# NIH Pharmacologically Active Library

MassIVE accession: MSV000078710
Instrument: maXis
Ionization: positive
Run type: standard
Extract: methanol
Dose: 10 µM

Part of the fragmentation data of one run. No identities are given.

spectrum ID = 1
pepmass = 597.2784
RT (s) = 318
114.916 ... 33 | 149.091 ... 32 | 197.095 ... 100 | 197.978 ... 35 | 198.096 ... 42 |
205.129 ... 46 | 206.146 ... 33 | 220.939 ... 38 | 405.145 ... 96 | 597.280 ... 45

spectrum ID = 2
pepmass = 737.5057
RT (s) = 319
135.002 ... 6 | 227.063 ... 7 | 310.383 ... 7 | 350.891 ... 6 | 387.118 ... 7 |
445.236 ... 8 | 504.873 ... 6 | 532.991 ... 7 | 662.489 ... 7 | 737.496 ... 100

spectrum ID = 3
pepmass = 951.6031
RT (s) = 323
303.133 ... 14 | 437.190 ... 100 | 438.197 ... 22 | 439.202 ... 16 | 535.914 ... 14 |
537.393 ... 22 | 538.392 ... 35 | 726.781 ... 14 | 769.370 ... 13 | 797.688 ... 13

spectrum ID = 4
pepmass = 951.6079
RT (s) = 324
231.903 ... 9 | 302.118 ... 7 | 303.119 ... 10 | 437.072 ... 8 | 437.195 ... 100 |
438.196 ... 47 | 439.203 ... 21 | 538.391 ... 18 | 540.411 ... 9 | 604.093 ... 7

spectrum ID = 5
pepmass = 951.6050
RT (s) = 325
201.882 ... 26 | 303.119 ... 28 | 437.189 ... 100 | 438.193 ... 90 | 485.169 ... 25 |
537.395 ... 73 | 538.383 ... 63 | 539.386 ... 34 | 811.009 ... 26 | 904.607 ... 26

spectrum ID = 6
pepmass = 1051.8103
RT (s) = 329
412.932 ... 21 | 435.863 ... 23 | 465.234 ... 26 | 512.741 ... 25 | 537.389 ... 100 |
538.389 ... 38 | 539.393 ... 24 | 691.177 ... 26 | 842.312 ... 22 | 923.903 ... 24

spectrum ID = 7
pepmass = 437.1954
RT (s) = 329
98.975 ... 36 | 105.069 ... 41 | 130.860 ... 36 | 145.101 ... 33 | 221.037 ... 29 |
245.110 ... 29 | 292.145 ... 29 | 320.055 ... 35 | 417.376 ... 30 | 437.189 ... 100

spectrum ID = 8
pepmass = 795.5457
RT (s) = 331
148.021 ... 15 | 181.047 ... 13 | 191.014 ... 15 | 399.215 ... 13 | 411.097 ... 13 |
426.193 ... 14 | 454.215 ... 18 | 722.217 ... 14 | 792.202 ... 13 | 795.536 ... 100

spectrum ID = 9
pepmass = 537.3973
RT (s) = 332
207.090 ... 24 | 277.073 ... 27 | 350.858 ... 26 | 366.843 ... 26 | 369.211 ... 29 |
406.810 ... 26 | 418.886 ... 25 | 485.046 ... 24 | 535.273 ... 23 | 537.393 ... 100

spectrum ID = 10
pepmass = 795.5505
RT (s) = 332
394.840 ... 16 | 461.099 ... 13 | 528.608 ... 13 | 540.961 ... 16 | 567.229 ... 18 |
594.629 ... 14 | 643.721 ... 15 | 664.089 ... 13 | 745.345 ... 13 | 795.545 ... 100

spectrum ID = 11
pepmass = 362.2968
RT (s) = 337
123.114 ... 22 | 151.200 ... 23 | 153.984 ... 24 | 172.021 ... 23 | 173.027 ... 78 |
174.029 ... 22 | 186.036 ... 48 | 188.057 ... 54 | 191.143 ... 27 | 336.071 ... 100

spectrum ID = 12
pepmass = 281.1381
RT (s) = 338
102.929 ... 53 | 105.070 ... 100 | 133.062 ... 96 | 145.958 ... 62 | 164.928 ... 46 |
200.859 ... 45 | 218.082 ... 58 | 219.165 ... 44 | 248.823 ... 48 | 268.868 ... 47

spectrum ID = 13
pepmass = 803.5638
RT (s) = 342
151.906 ... 10 | 287.162 ... 11 | 289.151 ... 11 | 316.664 ... 11 | 537.391 ... 100 |
538.401 ... 30 | 539.394 ... 14 | 612.931 ... 10 | 695.195 ... 13 | 801.605 ... 12

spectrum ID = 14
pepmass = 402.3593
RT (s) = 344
127.032 ... 17 | 128.018 ... 16 | 134.070 ... 15 | 250.979 ... 15 | 283.259 ... 100 |
284.265 ... 19 | 289.857 ... 20 | 302.163 ... 17 | 341.964 ... 20 | 397.269 ... 17

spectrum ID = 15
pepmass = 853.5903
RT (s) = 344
59.973 ... 29 | 124.110 ... 27 | 185.951 ... 28 | 206.970 ... 25 | 348.885 ... 26 |
391.915 ... 27 | 537.397 ... 39 | 538.413 ... 25 | 619.705 ... 25 | 853.587 ... 100

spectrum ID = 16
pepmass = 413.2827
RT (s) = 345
99.046 ... 21 | 144.055 ... 20 | 161.994 ... 26 | 245.090 ... 20 | 255.005 ... 21 |
267.125 ... 21 | 301.143 ... 23 | 306.064 ... 21 | 313.184 ... 22 | 413.283 ... 100

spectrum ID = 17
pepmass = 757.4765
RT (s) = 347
274.310 ... 11 | 348.889 ... 11 | 355.073 ... 11 | 391.081 ... 12 | 397.773 ... 11 |
403.781 ... 11 | 446.056 ... 13 | 537.394 ... 15 | 731.511 ... 12 | 757.472 ... 100

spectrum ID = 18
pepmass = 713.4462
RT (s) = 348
205.938 ... 9 | 245.061 ... 9 | 269.218 ... 12 | 291.948 ... 9 | 296.972 ... 8 |
390.955 ... 13 | 394.744 ... 10 | 487.008 ... 9 | 710.726 ... 11 | 713.443 ... 100

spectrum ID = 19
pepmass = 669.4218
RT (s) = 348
127.038 ... 7 | 199.095 ... 7 | 210.958 ... 7 | 347.155 ... 7 | 407.178 ... 9 |
511.259 ... 6 | 537.396 ... 13 | 539.399 ... 7 | 597.308 ... 6 | 669.415 ... 100

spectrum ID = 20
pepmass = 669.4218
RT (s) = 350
162.897 ... 15 | 215.103 ... 14 | 243.114 ... 14 | 428.880 ... 18 | 430.427 ... 18 |
434.890 ... 15 | 466.995 ... 14 | 510.925 ... 14 | 572.018 ... 16 | 669.415 ... 100

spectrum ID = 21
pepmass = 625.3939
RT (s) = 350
148.074 ... 8 | 210.931 ... 8 | 215.091 ... 9 | 243.133 ... 9 | 263.216 ... 11 |
370.830 ... 10 | 481.087 ... 9 | 558.927 ... 10 | 570.633 ... 9 | 625.390 ... 100

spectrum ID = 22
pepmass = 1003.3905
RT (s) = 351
488.979 ... 58 | 489.981 ... 16 | 490.975 ... 10 | 491.973 ... 3 | 492.011 ... 3 |
537.394 ... 100 | 538.395 ... 33 | 539.401 ... 9 | 539.477 ... 3 | 539.712 ... 3

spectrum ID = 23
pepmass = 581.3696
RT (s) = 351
98.031 ... 10 | 110.028 ... 11 | 150.001 ... 10 | 155.080 ... 11 | 164.057 ... 11 |
243.118 ... 14 | 261.984 ... 13 | 293.821 ... 10 | 564.706 ... 10 | 581.363 ... 100

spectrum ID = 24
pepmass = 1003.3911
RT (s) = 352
320.882 ... 11 | 407.184 ... 11 | 433.224 ... 11 | 488.976 ... 42 | 489.984 ... 19 |
490.978 ... 19 | 491.998 ... 12 | 537.394 ... 100 | 538.398 ... 42 | 539.403 ... 35

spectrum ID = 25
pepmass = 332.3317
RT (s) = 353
91.055 ... 100 | 127.018 ... 36 | 131.960 ... 35 | 171.988 ... 32 | 219.042 ... 79 |
221.055 ... 34 | 228.876 ... 31 | 240.067 ... 41 | 240.267 ... 90 | 332.336 ... 76

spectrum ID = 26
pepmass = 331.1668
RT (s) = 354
67.908 ... 21 | 121.065 ... 39 | 149.095 ... 32 | 150.187 ... 21 | 171.990 ... 20 |
187.013 ... 38 | 191.039 ... 22 | 219.041 ... 100 | 220.048 ... 23 | 240.265 ... 46

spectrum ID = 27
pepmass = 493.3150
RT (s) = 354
148.958 ... 14 | 155.075 ... 17 | 174.054 ... 13 | 205.036 ... 14 | 256.862 ... 16 |
272.090 ... 15 | 410.126 ... 14 | 421.220 ... 27 | 491.283 ... 13 | 493.320 ... 100

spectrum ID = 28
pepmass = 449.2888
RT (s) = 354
148.065 ... 15 | 156.078 ... 14 | 269.986 ... 16 | 290.050 ... 15 | 319.002 ... 19 |
332.817 ... 16 | 412.156 ... 19 | 420.175 ... 15 | 447.243 ... 15 | 449.286 ... 100

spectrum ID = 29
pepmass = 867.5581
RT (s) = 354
46.061 ... 19 | 129.990 ... 19 | 193.083 ... 22 | 201.088 ... 22 | 352.133 ... 39 |
390.066 ... 19 | 537.396 ... 100 | 538.396 ... 45 | 539.414 ... 22 | 650.091 ... 21

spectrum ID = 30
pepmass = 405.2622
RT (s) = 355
102.995 ... 33 | 155.057 ... 43 | 156.085 ... 32 | 211.128 ... 55 | 213.139 ... 79 |
293.146 ... 43 | 308.926 ... 32 | 336.184 ... 42 | 371.375 ... 32 | 405.266 ... 100

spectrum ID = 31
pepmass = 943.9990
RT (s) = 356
304.149 ... 37 | 415.220 ... 31 | 430.205 ... 36 | 430.271 ... 41 | 439.414 ... 49 |
537.389 ... 100 | 585.290 ... 33 | 641.093 ... 44 | 643.383 ... 36 | 804.408 ... 32

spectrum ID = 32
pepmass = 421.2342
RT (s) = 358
50.929 ... 34 | 120.968 ... 32 | 141.115 ... 28 | 175.095 ... 31 | 221.048 ... 45 |
270.025 ... 31 | 285.834 ... 30 | 321.140 ... 100 | 419.173 ... 52 | 421.238 ... 52

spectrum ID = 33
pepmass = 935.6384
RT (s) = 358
146.978 ... 39 | 174.905 ... 31 | 321.146 ... 40 | 378.230 ... 28 | 419.184 ... 73 |
420.184 ... 52 | 421.231 ... 100 | 422.233 ... 36 | 537.399 ... 75 | 633.100 ... 33

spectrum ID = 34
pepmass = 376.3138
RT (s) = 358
102.093 ... 49 | 175.034 ... 54 | 202.108 ... 100 | 208.168 ... 51 | 222.035 ... 55 |
249.027 ... 54 | 263.110 ... 50 | 311.290 ... 82 | 316.221 ... 49 | 368.357 ... 46

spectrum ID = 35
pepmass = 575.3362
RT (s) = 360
132.060 ... 30 | 158.905 ... 31 | 165.053 ... 33 | 211.047 ... 31 | 295.208 ... 29 |
299.159 ... 100 | 300.159 ... 62 | 385.099 ... 33 | 408.325 ... 36 | 531.284 ... 29

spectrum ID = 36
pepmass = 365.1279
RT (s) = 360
146.011 ... 43 | 173.027 ... 100 | 174.034 ... 81 | 186.036 ... 60 | 187.935 ... 36 |
188.050 ... 94 | 231.076 ... 44 | 336.067 ... 52 | 337.071 ... 43 | 338.084 ... 44

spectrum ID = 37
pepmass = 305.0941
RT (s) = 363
91.053 ... 39 | 103.055 ... 37 | 104.059 ... 40 | 119.047 ... 21 | 154.076 ... 42 |
178.076 ... 33 | 179.082 ... 19 | 182.072 ... 21 | 197.097 ... 100 | 198.097 ... 19

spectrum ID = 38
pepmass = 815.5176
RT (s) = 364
152.073 ... 13 | 255.098 ... 16 | 301.098 ... 15 | 424.035 ... 14 | 438.205 ... 13 |
477.758 ... 14 | 537.390 ... 41 | 582.256 ... 13 | 729.401 ... 13 | 815.508 ... 100

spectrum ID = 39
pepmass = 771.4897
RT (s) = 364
199.083 ... 11 | 234.984 ... 12 | 246.105 ... 10 | 357.142 ... 9 | 389.252 ... 11 |
443.400 ... 10 | 537.390 ... 10 | 553.150 ... 9 | 596.705 ... 12 | 771.486 ... 100

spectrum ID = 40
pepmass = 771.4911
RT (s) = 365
101.055 ... 9 | 128.959 ... 9 | 240.959 ... 8 | 259.119 ... 11 | 346.032 ... 8 |
424.798 ... 9 | 537.411 ... 10 | 562.359 ... 9 | 687.398 ... 11 | 771.487 ... 100

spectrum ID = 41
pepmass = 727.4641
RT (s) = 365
201.071 ... 8 | 313.245 ... 8 | 329.239 ... 8 | 347.192 ... 8 | 408.069 ... 11 |
469.265 ... 8 | 601.333 ... 8 | 624.795 ... 8 | 641.344 ... 15 | 727.459 ... 100

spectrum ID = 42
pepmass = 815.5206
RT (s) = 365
183.101 ... 15 | 197.231 ... 21 | 302.148 ... 16 | 346.896 ... 15 | 537.391 ... 100 |
538.396 ... 28 | 538.553 ... 18 | 591.616 ... 17 | 731.280 ... 16 | 815.518 ... 49

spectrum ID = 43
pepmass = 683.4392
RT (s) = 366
46.961 ... 10 | 149.984 ... 9 | 215.062 ... 10 | 371.149 ... 9 | 527.694 ... 9 |
597.316 ... 9 | 598.332 ... 12 | 635.688 ... 9 | 680.462 ... 12 | 683.433 ... 100

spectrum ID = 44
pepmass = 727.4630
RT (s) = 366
163.110 ... 4 | 271.145 ... 6 | 375.207 ... 5 | 435.210 ... 4 | 628.082 ... 4 |
641.339 ... 6 | 642.341 ... 5 | 662.916 ... 5 | 685.434 ... 4 | 727.457 ... 100

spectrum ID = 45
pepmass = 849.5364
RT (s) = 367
197.928 ... 5 | 264.918 ... 5 | 335.125 ... 13 | 337.109 ... 7 | 373.769 ... 5 |
389.716 ... 5 | 537.389 ... 100 | 538.390 ... 31 | 539.386 ... 17 | 808.016 ... 6

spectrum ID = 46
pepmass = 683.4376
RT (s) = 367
111.059 ... 5 | 156.074 ... 7 | 215.087 ... 7 | 244.133 ... 6 | 385.179 ... 6 |
537.392 ... 5 | 547.490 ... 5 | 597.328 ... 10 | 611.325 ... 6 | 683.433 ... 100

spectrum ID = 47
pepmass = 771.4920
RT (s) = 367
174.137 ... 25 | 230.112 ... 20 | 232.914 ... 18 | 243.120 ... 19 | 335.251 ... 21 |
426.839 ... 17 | 484.118 ... 19 | 599.810 ... 21 | 769.270 ... 22 | 771.484 ... 100

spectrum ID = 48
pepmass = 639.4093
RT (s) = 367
234.996 ... 6 | 243.117 ... 8 | 271.145 ... 8 | 317.199 ... 6 | 380.677 ... 7 |
385.167 ... 7 | 471.133 ... 8 | 537.380 ... 6 | 542.023 ... 6 | 639.404 ... 100

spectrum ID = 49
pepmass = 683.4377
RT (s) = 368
171.062 ... 5 | 189.019 ... 4 | 199.092 ... 6 | 301.140 ... 5 | 359.187 ... 5 |
405.159 ... 5 | 412.333 ... 4 | 597.325 ... 8 | 678.995 ... 4 | 683.432 ... 100

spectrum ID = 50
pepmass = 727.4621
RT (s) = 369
232.100 ... 14 | 297.071 ... 16 | 313.255 ... 18 | 441.875 ... 14 | 471.868 ... 14 |
491.833 ... 16 | 497.158 ... 14 | 502.551 ... 13 | 641.339 ... 21 | 727.457 ... 100

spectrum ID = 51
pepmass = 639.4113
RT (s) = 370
111.053 ... 3 | 155.063 ... 3 | 199.095 ... 3 | 259.112 ... 3 | 282.225 ... 3 |
287.150 ... 3 | 301.160 ... 3 | 513.271 ... 3 | 553.291 ... 5 | 639.406 ... 100

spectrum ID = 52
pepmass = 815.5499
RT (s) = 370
301.136 ... 4 | 313.177 ... 3 | 388.031 ... 4 | 537.391 ... 100 | 538.395 ... 35 |
538.469 ... 3 | 539.387 ... 16 | 646.658 ... 4 | 690.667 ... 4 | 712.668 ... 4

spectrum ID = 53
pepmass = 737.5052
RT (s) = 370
190.915 ... 13 | 261.147 ... 14 | 278.180 ... 12 | 396.875 ... 13 | 473.876 ... 13 |
499.085 ... 13 | 535.199 ... 13 | 544.987 ... 14 | 682.001 ... 13 | 737.498 ... 100

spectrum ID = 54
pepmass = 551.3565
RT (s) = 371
155.060 ... 7 | 171.065 ... 6 | 199.100 ... 7 | 206.987 ... 8 | 227.043 ... 6 |
284.168 ... 6 | 287.146 ... 8 | 423.690 ... 6 | 465.254 ... 21 | 551.354 ... 100

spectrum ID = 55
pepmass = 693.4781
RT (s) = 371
107.083 ... 8 | 146.011 ... 7 | 296.944 ... 8 | 394.868 ... 9 | 414.883 ... 7 |
473.079 ... 7 | 537.380 ... 9 | 621.316 ... 8 | 691.678 ... 9 | 693.476 ... 100

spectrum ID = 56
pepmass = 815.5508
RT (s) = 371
322.985 ... 6 | 345.976 ... 6 | 403.173 ... 7 | 424.182 ... 6 | 486.817 ... 6 |
537.392 ... 100 | 538.389 ... 41 | 539.386 ... 16 | 540.397 ... 6 | 802.873 ... 6

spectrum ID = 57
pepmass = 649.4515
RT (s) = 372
158.958 ... 6 | 164.058 ... 7 | 180.046 ... 5 | 364.997 ... 5 | 384.277 ... 5 |
495.150 ... 5 | 537.397 ... 8 | 604.416 ... 5 | 647.499 ... 8 | 649.451 ... 100

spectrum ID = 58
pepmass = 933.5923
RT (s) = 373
211.148 ... 6 | 345.015 ... 7 | 400.859 ... 7 | 411.155 ... 7 | 419.140 ... 7 |
419.181 ... 16 | 420.181 ... 20 | 537.390 ... 100 | 538.397 ... 49 | 539.397 ... 14

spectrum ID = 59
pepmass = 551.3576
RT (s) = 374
78.897 ... 8 | 125.021 ... 9 | 212.182 ... 8 | 269.009 ... 8 | 287.149 ... 8 |
288.144 ... 8 | 425.210 ... 13 | 428.671 ... 8 | 493.933 ... 7 | 551.353 ... 100

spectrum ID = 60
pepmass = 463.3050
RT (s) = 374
52.918 ... 7 | 127.036 ... 9 | 129.011 ... 9 | 150.089 ... 8 | 194.096 ... 7 |
216.097 ... 8 | 220.177 ... 8 | 238.014 ... 8 | 337.166 ... 10 | 463.303 ... 100
